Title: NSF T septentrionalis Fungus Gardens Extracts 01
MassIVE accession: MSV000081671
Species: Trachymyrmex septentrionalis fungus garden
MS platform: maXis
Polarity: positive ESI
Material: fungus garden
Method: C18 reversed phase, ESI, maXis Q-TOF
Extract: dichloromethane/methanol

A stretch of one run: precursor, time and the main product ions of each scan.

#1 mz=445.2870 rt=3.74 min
177.109 / 28
192.123 / 29
194.072 / 30
221.137 / 41
226.118 / 30
239.091 / 35
240.114 / 82
244.979 / 30
262.124 / 97
277.105 / 29
286.967 / 31
352.170 / 33
376.120 / 27
403.200 / 30
412.877 / 30
420.220 / 28
425.226 / 29
425.291 / 28
425.718 / 100
426.987 / 30
429.252 / 33
435.225 / 28

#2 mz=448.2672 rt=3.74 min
195.044 / 56
201.016 / 59
221.135 / 56
233.112 / 50
239.151 / 100
254.985 / 57
259.010 / 53
261.132 / 74
263.106 / 72
287.140 / 83
305.153 / 51
310.958 / 63
315.157 / 55
348.171 / 56
381.190 / 68
391.181 / 50
419.220 / 57
425.745 / 49
437.233 / 57

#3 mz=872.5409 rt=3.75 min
177.110 / 36
221.141 / 44
292.992 / 41
307.165 / 39
309.181 / 39
349.223 / 39
355.225 / 35
391.082 / 35
485.293 / 38
531.071 / 60
535.986 / 32
570.019 / 41
582.726 / 38
598.361 / 45
700.108 / 43
733.005 / 42
742.581 / 41
787.795 / 47
798.242 / 36
811.495 / 33
855.509 / 100
856.517 / 44

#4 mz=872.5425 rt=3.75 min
177.111 / 67
178.117 / 100
229.119 / 55
265.178 / 75
267.186 / 77
327.197 / 62
371.249 / 56
516.937 / 55
534.923 / 54
539.971 / 55
566.182 / 55
602.502 / 61
611.095 / 66
634.158 / 53
691.910 / 66
699.056 / 57
708.150 / 53
719.713 / 71
755.251 / 68
829.984 / 67
855.563 / 80
856.502 / 56

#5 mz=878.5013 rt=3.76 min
259.171 / 5
266.155 / 10
290.966 / 6
333.205 / 7
370.101 / 4
480.420 / 8
496.037 / 4
508.873 / 6
510.951 / 4
570.909 / 5
632.007 / 4
638.612 / 4
666.698 / 6
672.473 / 5
687.066 / 4
727.927 / 5
750.682 / 6
756.678 / 6
804.133 / 5
824.331 / 5
858.519 / 4
878.506 / 100

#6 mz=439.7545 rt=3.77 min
177.111 / 52
201.037 / 53
207.047 / 65
216.033 / 78
218.017 / 60
227.069 / 65
229.073 / 60
235.102 / 52
245.094 / 86
247.116 / 63
267.091 / 60
287.151 / 100
312.095 / 51
334.104 / 97
339.067 / 68
352.057 / 61
364.984 / 59
368.100 / 71
375.174 / 56
392.184 / 93
394.129 / 52
422.909 / 51

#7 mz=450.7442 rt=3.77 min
206.037 / 9
247.015 / 7
292.953 / 12
306.151 / 10
307.025 / 8
330.082 / 9
349.188 / 9
349.967 / 8
350.164 / 8
354.263 / 11
361.023 / 11
375.217 / 13
405.231 / 7
406.063 / 8
419.220 / 18
423.227 / 9
426.213 / 9
438.238 / 10
447.738 / 65
448.232 / 24
448.744 / 13
450.745 / 100

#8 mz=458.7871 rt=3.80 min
177.115 / 100
199.098 / 38
229.084 / 39
257.071 / 36
291.077 / 49
293.035 / 40
310.190 / 35
328.205 / 52
329.127 / 45
329.995 / 44
331.178 / 41
349.194 / 45
364.078 / 37
380.874 / 45
391.196 / 72
403.194 / 52
412.028 / 40
425.721 / 65
430.166 / 36
437.244 / 33
440.269 / 38
456.169 / 42

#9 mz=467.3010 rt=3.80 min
166.093 / 36
177.115 / 75
190.118 / 45
221.135 / 89
237.088 / 39
243.138 / 43
253.050 / 43
300.097 / 48
300.961 / 36
305.159 / 35
309.192 / 40
310.915 / 38
316.951 / 39
347.171 / 59
347.218 / 38
372.252 / 36
375.198 / 62
391.190 / 40
421.235 / 40
447.236 / 43
447.744 / 100
448.248 / 64

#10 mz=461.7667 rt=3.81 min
221.134 / 65
234.899 / 60
235.112 / 85
254.098 / 73
261.130 / 68
275.099 / 83
283.171 / 86
292.965 / 76
300.908 / 73
304.131 / 62
310.036 / 100
315.376 / 84
331.102 / 79
343.170 / 87
345.047 / 65
348.170 / 97
355.078 / 76
362.902 / 75
386.168 / 85
391.198 / 61
438.255 / 67
459.177 / 65

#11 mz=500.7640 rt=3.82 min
182.994 / 11
233.077 / 11
240.111 / 15
262.130 / 8
284.131 / 20
291.147 / 9
306.156 / 8
314.910 / 9
360.936 / 10
368.969 / 11
370.690 / 9
372.205 / 8
416.211 / 11
448.244 / 10
455.324 / 8
458.231 / 19
461.700 / 10
463.254 / 11
469.246 / 100
469.742 / 21
470.254 / 9
480.239 / 24

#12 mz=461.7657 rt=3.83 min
175.041 / 80
210.973 / 56
231.011 / 79
275.014 / 67
275.128 / 64
286.041 / 86
300.920 / 80
301.168 / 54
309.198 / 63
322.942 / 50
323.007 / 85
324.028 / 59
327.079 / 46
328.157 / 64
365.095 / 80
375.196 / 100
392.196 / 47
401.186 / 44
418.018 / 47
419.217 / 49
421.277 / 51
430.202 / 50

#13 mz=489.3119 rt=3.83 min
177.117 / 100
199.093 / 53
223.092 / 73
239.153 / 54
274.075 / 59
278.760 / 66
282.954 / 52
284.076 / 55
287.149 / 69
296.843 / 52
307.115 / 57
317.076 / 53
335.181 / 67
342.969 / 63
349.186 / 62
361.194 / 78
373.022 / 76
388.907 / 64
393.213 / 61
444.102 / 60
453.093 / 57
455.171 / 58

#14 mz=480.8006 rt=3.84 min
175.096 / 63
177.109 / 75
178.122 / 75
222.948 / 51
246.999 / 54
268.989 / 63
283.178 / 59
284.956 / 55
287.142 / 60
296.193 / 62
302.939 / 64
305.059 / 60
318.020 / 56
330.014 / 69
347.166 / 66
363.075 / 49
369.012 / 64
383.092 / 69
393.207 / 100
419.148 / 73
427.932 / 50
464.260 / 50

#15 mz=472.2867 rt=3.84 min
177.114 / 12
195.067 / 10
200.125 / 15
220.084 / 11
237.136 / 13
251.097 / 12
261.016 / 11
272.888 / 11
317.100 / 26
325.988 / 11
329.037 / 12
333.032 / 12
345.120 / 13
346.128 / 10
354.802 / 13
363.113 / 11
375.204 / 13
406.191 / 10
431.014 / 11
469.161 / 13
469.248 / 100
469.751 / 39

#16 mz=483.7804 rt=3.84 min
210.144 / 62
221.136 / 56
222.141 / 52
285.113 / 64
294.145 / 66
310.018 / 65
339.900 / 66
343.144 / 51
352.842 / 56
359.198 / 52
364.074 / 65
382.981 / 65
406.132 / 89
419.224 / 100
420.958 / 54
445.037 / 76
457.067 / 70
465.154 / 74
465.206 / 67
479.239 / 62
481.206 / 64
481.253 / 80

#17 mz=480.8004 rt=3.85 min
177.115 / 100
199.093 / 38
201.172 / 53
205.108 / 43
219.138 / 38
221.145 / 77
245.002 / 66
279.000 / 40
283.179 / 38
300.010 / 39
315.910 / 72
326.896 / 45
331.168 / 53
337.120 / 38
345.000 / 52
356.160 / 47
373.017 / 49
384.043 / 41
386.195 / 57
389.011 / 46
393.226 / 50
440.263 / 43

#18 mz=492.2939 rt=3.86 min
166.089 / 51
199.094 / 100
251.078 / 48
302.939 / 50
306.665 / 46
324.061 / 56
350.179 / 48
375.202 / 90
419.231 / 56
469.254 / 75
469.757 / 60
475.153 / 51
481.263 / 58

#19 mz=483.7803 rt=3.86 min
243.123 / 55
258.059 / 62
295.135 / 53
321.892 / 83
332.015 / 72
344.958 / 59
346.971 / 62
349.017 / 90
351.160 / 61
360.268 / 65
364.115 / 84
371.219 / 59
375.195 / 49
402.258 / 59
406.884 / 47
409.128 / 55
413.809 / 54
421.252 / 64
436.990 / 59
481.257 / 100
482.112 / 58
482.142 / 54

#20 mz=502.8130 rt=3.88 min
177.110 / 100
221.141 / 35
239.158 / 24
246.043 / 34
265.086 / 24
268.942 / 32
283.141 / 30
283.192 / 25
291.028 / 30
302.128 / 24
312.002 / 24
316.831 / 25
327.206 / 25
339.173 / 26
343.933 / 35
352.103 / 25
376.973 / 28
383.963 / 35
414.999 / 27
469.250 / 39
480.239 / 40
486.214 / 32

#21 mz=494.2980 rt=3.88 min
185.092 / 20
196.088 / 22
217.042 / 18
250.087 / 24
278.948 / 25
305.158 / 21
306.107 / 20
323.257 / 22
339.188 / 28
349.919 / 19
353.030 / 25
358.962 / 19
365.066 / 28
376.247 / 22
400.065 / 22
410.015 / 20
422.897 / 19
450.902 / 18
491.251 / 25
491.757 / 100
492.264 / 49
492.761 / 26

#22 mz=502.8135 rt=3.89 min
199.126 / 49
239.152 / 78
240.078 / 42
259.112 / 44
283.179 / 66
284.192 / 54
297.024 / 59
323.007 / 44
325.986 / 70
327.202 / 100
330.059 / 48
331.177 / 63
332.036 / 68
357.255 / 45
392.459 / 39
393.210 / 66
407.177 / 62
408.784 / 54
422.207 / 61
438.083 / 43
449.011 / 55
463.228 / 50

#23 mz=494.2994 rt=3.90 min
177.112 / 60
185.100 / 36
206.129 / 42
218.081 / 52
227.064 / 40
228.151 / 49
242.107 / 66
245.108 / 39
280.126 / 43
302.818 / 35
303.861 / 43
325.979 / 35
331.173 / 35
333.164 / 48
341.233 / 37
391.793 / 36
391.961 / 48
404.099 / 43
466.492 / 41
477.167 / 45
481.271 / 37
491.267 / 100

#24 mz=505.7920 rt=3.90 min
183.092 / 62
238.991 / 63
242.140 / 62
265.164 / 58
268.950 / 73
276.172 / 75
287.139 / 89
292.239 / 58
300.953 / 85
340.949 / 62
347.183 / 81
352.952 / 70
367.174 / 67
375.205 / 61
395.478 / 64
433.459 / 92
435.212 / 100
437.247 / 59
453.160 / 66
463.251 / 74
480.257 / 68
490.209 / 75

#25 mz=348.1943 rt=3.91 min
187.043 / 35
202.112 / 48
215.046 / 71
225.104 / 35
229.035 / 66
232.074 / 59
237.119 / 69
250.017 / 39
258.090 / 37
262.131 / 64
265.173 / 39
274.111 / 100
276.172 / 41
284.151 / 67
295.192 / 49
301.120 / 54
310.070 / 71
324.216 / 44
329.186 / 42
331.059 / 62
332.218 / 43
337.174 / 47

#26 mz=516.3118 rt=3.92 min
173.077 / 17
175.059 / 17
176.105 / 18
209.116 / 19
225.067 / 18
305.158 / 19
311.170 / 23
347.173 / 18
349.157 / 17
366.166 / 21
384.863 / 17
392.200 / 19
392.231 / 23
398.048 / 19
435.219 / 28
449.037 / 21
463.256 / 18
481.140 / 22
491.270 / 17
513.273 / 64
513.768 / 100
514.208 / 27

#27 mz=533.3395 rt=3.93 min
166.086 / 39
175.096 / 35
177.115 / 100
186.088 / 32
209.132 / 42
219.130 / 31
221.138 / 66
239.053 / 32
262.125 / 33
305.935 / 30
321.933 / 39
327.197 / 53
333.201 / 38
351.156 / 31
371.228 / 36
375.166 / 38
375.235 / 35
409.902 / 37
435.227 / 41
441.273 / 31
479.250 / 49
523.269 / 73

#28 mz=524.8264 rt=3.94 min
168.100 / 31
177.106 / 100
201.112 / 43
216.121 / 47
221.139 / 33
223.057 / 31
225.069 / 34
270.028 / 35
283.178 / 60
287.148 / 28
306.140 / 35
327.197 / 57
331.168 / 42
346.002 / 35
349.191 / 29
384.968 / 30
391.196 / 39
406.035 / 35
420.228 / 28
421.483 / 38
435.213 / 86
450.411 / 40

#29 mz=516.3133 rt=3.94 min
195.123 / 29
221.141 / 20
224.059 / 30
272.145 / 19
364.951 / 21
365.002 / 19
375.215 / 18
376.061 / 18
387.937 / 18
395.485 / 24
415.064 / 18
416.989 / 23
423.939 / 18
435.367 / 26
437.239 / 25
456.979 / 24
480.484 / 28
495.769 / 21
498.490 / 24
507.260 / 27
513.280 / 20
513.785 / 100

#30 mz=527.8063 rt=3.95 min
183.005 / 51
217.095 / 49
272.168 / 42
336.126 / 58
344.990 / 40
360.824 / 79
383.167 / 65
386.031 / 48
387.128 / 47
390.102 / 50
394.292 / 58
395.086 / 48
395.479 / 48
407.489 / 54
439.031 / 48
447.252 / 41
482.066 / 48
498.490 / 59
507.293 / 41
513.270 / 52
523.273 / 100
525.281 / 52

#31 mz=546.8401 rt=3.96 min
175.098 / 53
221.131 / 51
238.171 / 52
263.136 / 64
265.163 / 75
270.916 / 53
279.165 / 66
302.987 / 75
318.019 / 60
375.192 / 100
385.038 / 77
387.981 / 53
394.064 / 88
405.106 / 72
483.312 / 61
485.242 / 56
507.265 / 55
513.273 / 78
528.178 / 67
529.111 / 64
544.273 / 51
545.297 / 92

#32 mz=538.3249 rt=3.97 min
177.113 / 70
249.151 / 26
298.053 / 40
312.942 / 27
335.001 / 26
342.993 / 23
346.040 / 27
348.172 / 23
350.182 / 24
370.081 / 39
407.941 / 32
417.258 / 30
424.474 / 23
427.924 / 32
437.228 / 42
455.964 / 24
481.260 / 27
515.286 / 30
521.260 / 30
535.293 / 90
535.789 / 100
536.297 / 53

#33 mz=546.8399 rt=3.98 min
175.098 / 51
177.110 / 100
179.128 / 28
206.990 / 22
218.115 / 26
221.139 / 71
261.130 / 19
266.168 / 21
283.174 / 38
287.145 / 28
311.971 / 19
327.203 / 20
375.191 / 20
397.242 / 19
407.002 / 24
417.042 / 23
419.219 / 19
428.168 / 24
435.234 / 28
451.703 / 24
465.264 / 21
524.283 / 23

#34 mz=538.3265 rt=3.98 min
177.113 / 88
221.140 / 91
223.152 / 54
255.030 / 51
288.105 / 48
321.237 / 54
349.978 / 66
360.252 / 68
365.022 / 59
395.202 / 79
403.805 / 48
404.829 / 59
421.056 / 52
428.228 / 69
430.921 / 73
432.072 / 46
450.910 / 51
471.074 / 66
503.313 / 59
529.664 / 54
535.286 / 63
535.787 / 100

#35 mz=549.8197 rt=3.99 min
177.113 / 100
221.140 / 63
242.080 / 64
254.138 / 44
300.856 / 47
310.960 / 42
324.957 / 51
325.007 / 90
349.189 / 58
365.427 / 49
368.664 / 51
373.172 / 46
383.077 / 44
391.182 / 50
396.138 / 50
435.240 / 55
452.852 / 44
456.999 / 42
465.134 / 44
504.183 / 42
507.282 / 64
515.010 / 44

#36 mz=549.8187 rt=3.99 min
199.090 / 45
221.134 / 100
222.141 / 62
279.073 / 49
287.122 / 44
295.114 / 51
323.007 / 64
327.204 / 43
331.178 / 47
334.045 / 46
347.166 / 51
369.059 / 44
375.209 / 67
381.962 / 76
404.898 / 44
413.983 / 47
433.496 / 67
435.223 / 58
450.238 / 64
452.314 / 55
508.987 / 72
519.303 / 58

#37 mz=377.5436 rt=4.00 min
207.053 / 59
210.002 / 72
215.056 / 51
231.161 / 60
233.075 / 66
243.928 / 92
251.078 / 58
271.136 / 73
272.962 / 73
278.082 / 55
285.105 / 55
290.095 / 90
319.047 / 72
321.118 / 55
321.943 / 45
333.128 / 64
336.157 / 100
341.241 / 73
363.918 / 51
375.131 / 70

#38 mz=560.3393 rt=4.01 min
177.109 / 30
199.094 / 22
221.136 / 20
239.163 / 20
298.976 / 18
353.145 / 20
359.951 / 21
376.856 / 19
379.999 / 29
400.950 / 27
404.038 / 20
419.233 / 23
424.051 / 22
432.886 / 19
451.493 / 23
475.309 / 20
505.001 / 19
524.277 / 21
543.239 / 20
557.304 / 51
557.800 / 100
558.279 / 27

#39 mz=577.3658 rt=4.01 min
177.111 / 72
179.098 / 38
219.124 / 44
221.135 / 100
223.149 / 30
236.998 / 38
243.118 / 31
265.183 / 36
289.146 / 33
291.186 / 31
297.103 / 35
307.186 / 46
309.194 / 41
327.204 / 36
391.195 / 52
392.021 / 34
393.209 / 46
415.271 / 33
460.134 / 47
479.234 / 45
523.283 / 33
569.312 / 40

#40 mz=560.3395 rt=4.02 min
177.111 / 38
221.138 / 91
227.140 / 29
265.172 / 28
283.177 / 24
289.860 / 24
293.990 / 33
294.152 / 26
307.159 / 29
349.179 / 25
385.213 / 33
392.221 / 24
395.992 / 21
398.401 / 27
404.066 / 23
427.122 / 26
435.025 / 33
498.486 / 25
535.789 / 25
557.289 / 37
557.797 / 100
558.311 / 59

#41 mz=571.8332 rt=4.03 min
177.115 / 100
178.118 / 68
216.981 / 55
221.138 / 56
222.099 / 64
261.129 / 67
268.164 / 64
303.118 / 54
351.197 / 72
361.106 / 60
393.219 / 53
398.122 / 79
404.495 / 71
404.963 / 60
405.050 / 53
431.068 / 90
437.246 / 72
449.780 / 60
510.303 / 56
523.274 / 61
551.315 / 56
568.785 / 56

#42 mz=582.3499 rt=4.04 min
177.111 / 35
306.990 / 19
328.061 / 13
333.988 / 11
347.165 / 23
381.176 / 12
391.088 / 16
391.215 / 14
405.057 / 18
421.209 / 14
422.424 / 12
441.832 / 18
451.047 / 13
464.272 / 16
478.964 / 13
507.539 / 18
567.320 / 13
569.303 / 12
579.318 / 100
579.816 / 50
580.310 / 33
580.837 / 14

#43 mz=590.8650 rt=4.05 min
175.102 / 38
177.113 / 100
178.120 / 26
199.123 / 36
210.117 / 31
221.134 / 99
239.151 / 32
309.018 / 34
317.143 / 38
345.082 / 28
347.171 / 28
350.996 / 27
375.192 / 33
385.093 / 25
412.270 / 30
425.302 / 42
433.859 / 41
444.829 / 29
445.438 / 25
533.104 / 32
569.311 / 62
575.001 / 27

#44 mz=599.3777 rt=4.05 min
166.088 / 76
221.139 / 100
243.148 / 40
260.171 / 37
265.167 / 69
266.172 / 39
283.187 / 40
287.143 / 51
309.187 / 52
327.193 / 54
340.998 / 38
367.101 / 35
442.027 / 36
471.096 / 51
499.954 / 36
523.275 / 37
524.275 / 34
571.335 / 34
579.807 / 35
595.323 / 34

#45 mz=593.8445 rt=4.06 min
177.119 / 100
178.117 / 34
186.126 / 35
188.101 / 35
189.043 / 28
197.120 / 28
221.141 / 50
272.092 / 34
287.147 / 39
317.018 / 27
326.217 / 26
357.235 / 25
367.203 / 27
395.087 / 26
418.192 / 25
435.233 / 30
450.857 / 31
468.461 / 26
484.996 / 34
498.830 / 24
528.749 / 41
567.335 / 31

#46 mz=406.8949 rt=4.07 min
188.079 / 75
218.014 / 92
251.090 / 98
262.129 / 100
292.148 / 63
303.107 / 88
306.147 / 80
344.958 / 81
348.145 / 69
348.882 / 66
361.673 / 68
362.245 / 83
365.144 / 78
387.046 / 90
390.109 / 69
391.168 / 64
394.209 / 63
403.727 / 67

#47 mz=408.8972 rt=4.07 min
174.072 / 52
175.061 / 40
196.000 / 68
196.091 / 39
227.101 / 42
233.076 / 46
247.120 / 42
262.120 / 100
287.004 / 48
292.129 / 43
318.876 / 39
347.148 / 46
349.179 / 41
390.072 / 46
393.206 / 47

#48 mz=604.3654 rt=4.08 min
166.092 / 38
176.877 / 34
177.114 / 100
188.107 / 47
208.972 / 32
210.121 / 52
239.144 / 31
259.118 / 30
349.185 / 38
358.045 / 34
379.066 / 29
388.003 / 43
420.993 / 38
449.184 / 36
483.192 / 34
491.255 / 45
510.486 / 37
569.356 / 32
586.180 / 35
601.320 / 70
601.832 / 51
602.320 / 50

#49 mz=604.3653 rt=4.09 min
178.109 / 59
235.105 / 39
239.105 / 53
248.090 / 61
254.988 / 36
283.053 / 37
315.163 / 37
355.920 / 43
418.885 / 47
422.170 / 43
424.054 / 47
450.148 / 43
465.956 / 41
508.212 / 41
512.059 / 54
538.223 / 59
551.320 / 46
567.366 / 41
575.924 / 38
601.338 / 100
602.340 / 37
602.828 / 61

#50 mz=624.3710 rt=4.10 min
166.090 / 29
177.116 / 43
219.127 / 22
221.140 / 36
232.131 / 18
261.129 / 17
269.132 / 18
283.178 / 26
309.208 / 17
388.908 / 19
404.405 / 17
463.271 / 20
523.268 / 21
525.278 / 21
616.005 / 17
622.026 / 100
622.675 / 17

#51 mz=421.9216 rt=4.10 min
174.074 / 57
177.119 / 52
240.124 / 48
262.125 / 100
268.106 / 59
270.128 / 50
293.135 / 46
317.099 / 43
336.153 / 51
352.122 / 47
362.816 / 47
367.140 / 48
375.207 / 48
393.204 / 55
397.715 / 49
417.222 / 50

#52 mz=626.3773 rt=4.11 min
177.109 / 65
177.130 / 33
210.126 / 34
223.160 / 39
232.127 / 32
260.119 / 36
265.167 / 53
277.104 / 41
295.102 / 51
320.090 / 31
393.205 / 32
412.905 / 40
464.257 / 31
481.254 / 57
569.326 / 37
584.052 / 39
590.774 / 33
611.312 / 36
623.033 / 37
623.339 / 100
623.844 / 57
624.339 / 43

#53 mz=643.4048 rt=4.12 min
166.091 / 63
168.111 / 28
177.111 / 100
178.117 / 24
179.092 / 23
199.126 / 44
221.142 / 45
227.133 / 25
263.154 / 38
265.161 / 33
283.176 / 23
287.156 / 25
293.190 / 22
309.189 / 85
351.195 / 24
397.254 / 36
412.973 / 21
435.227 / 22
505.270 / 23
506.933 / 24
569.323 / 23
639.361 / 32

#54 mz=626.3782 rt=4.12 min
177.112 / 92
210.115 / 72
219.117 / 100
221.144 / 44
223.077 / 53
243.127 / 49
288.145 / 44
383.254 / 46
436.139 / 48
448.146 / 47
469.120 / 51
469.879 / 55
491.146 / 53
497.091 / 53
521.086 / 52
548.867 / 62
550.127 / 47
568.569 / 53
623.024 / 51
623.326 / 69
623.843 / 90
624.351 / 93

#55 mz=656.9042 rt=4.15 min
177.112 / 91
178.123 / 26
208.135 / 19
219.122 / 24
221.138 / 100
224.159 / 19
239.146 / 23
240.153 / 17
265.173 / 24
286.783 / 18
309.187 / 23
331.179 / 20
353.213 / 25
397.110 / 18
397.233 / 20
499.177 / 20
545.596 / 19
592.004 / 18
595.239 / 25
623.350 / 18
623.840 / 28
639.359 / 22

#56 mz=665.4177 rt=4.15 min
177.111 / 74
188.100 / 55
199.124 / 54
202.127 / 30
221.140 / 100
223.044 / 36
254.134 / 30
265.172 / 43
283.178 / 36
309.190 / 52
332.187 / 34
359.212 / 31
375.197 / 31
473.928 / 30
479.237 / 51
507.272 / 37
509.478 / 29
523.270 / 34
532.579 / 31
573.363 / 42
657.361 / 31
663.365 / 38

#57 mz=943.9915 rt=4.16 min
199.182 / 7
257.095 / 6
348.421 / 8
369.128 / 7
371.037 / 10
468.022 / 7
489.490 / 8
537.265 / 9
541.956 / 8
556.978 / 7
560.413 / 6
655.591 / 6
703.904 / 6
704.067 / 8
716.592 / 8
742.360 / 9
752.961 / 7
772.827 / 6
816.694 / 8
832.744 / 6
942.230 / 9
943.990 / 100

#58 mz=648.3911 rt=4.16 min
177.112 / 100
199.126 / 50
238.157 / 42
239.145 / 43
265.186 / 32
287.149 / 38
309.217 / 40
328.200 / 45
345.034 / 39
349.932 / 37
416.214 / 50
425.150 / 32
451.074 / 36
489.822 / 44
527.113 / 45
535.031 / 52
535.590 / 42
536.472 / 41
551.299 / 34
586.169 / 43
645.317 / 38
645.365 / 36

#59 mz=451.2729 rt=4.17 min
196.087 / 90
262.050 / 90
262.120 / 78
285.992 / 88
287.159 / 86
348.883 / 91
354.676 / 87
358.165 / 95
376.896 / 100
416.217 / 95

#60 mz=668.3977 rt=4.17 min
177.115 / 67
188.102 / 64
195.126 / 58
199.124 / 100
221.139 / 75
222.137 / 57
233.969 / 75
283.191 / 66
288.150 / 60
309.192 / 81
319.974 / 62
332.196 / 53
345.124 / 70
353.219 / 58
370.999 / 63
454.029 / 62
463.244 / 52
481.267 / 51
486.304 / 51
555.246 / 68
596.139 / 51
623.057 / 84

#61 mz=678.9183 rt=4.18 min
177.112 / 55
219.120 / 30
221.140 / 100
265.168 / 35
325.180 / 16
327.205 / 22
373.115 / 21
397.253 / 27
397.979 / 16
441.262 / 24
459.288 / 17
472.844 / 17
478.910 / 16
498.502 / 26
524.565 / 21
551.300 / 16
574.124 / 25
578.981 / 19
611.335 / 21
634.284 / 19
649.988 / 16
657.377 / 19

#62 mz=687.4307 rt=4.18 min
177.115 / 75
178.111 / 31
188.102 / 49
195.120 / 27
199.125 / 49
221.139 / 100
243.144 / 27
247.162 / 24
265.160 / 40
266.174 / 25
282.189 / 35
283.173 / 26
287.152 / 31
309.201 / 29
310.192 / 26
327.200 / 37
353.220 / 31
397.243 / 25
417.103 / 25
467.030 / 24
597.983 / 25
615.195 / 27

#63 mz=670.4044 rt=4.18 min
177.114 / 50
201.111 / 35
210.117 / 73
221.136 / 62
263.133 / 31
322.132 / 48
334.122 / 46
377.053 / 33
388.045 / 53
448.836 / 36
476.895 / 41
508.052 / 31
512.806 / 37
512.951 / 30
569.318 / 30
582.187 / 28
589.609 / 40
601.016 / 29
606.988 / 30
610.199 / 44
615.963 / 41
667.355 / 100
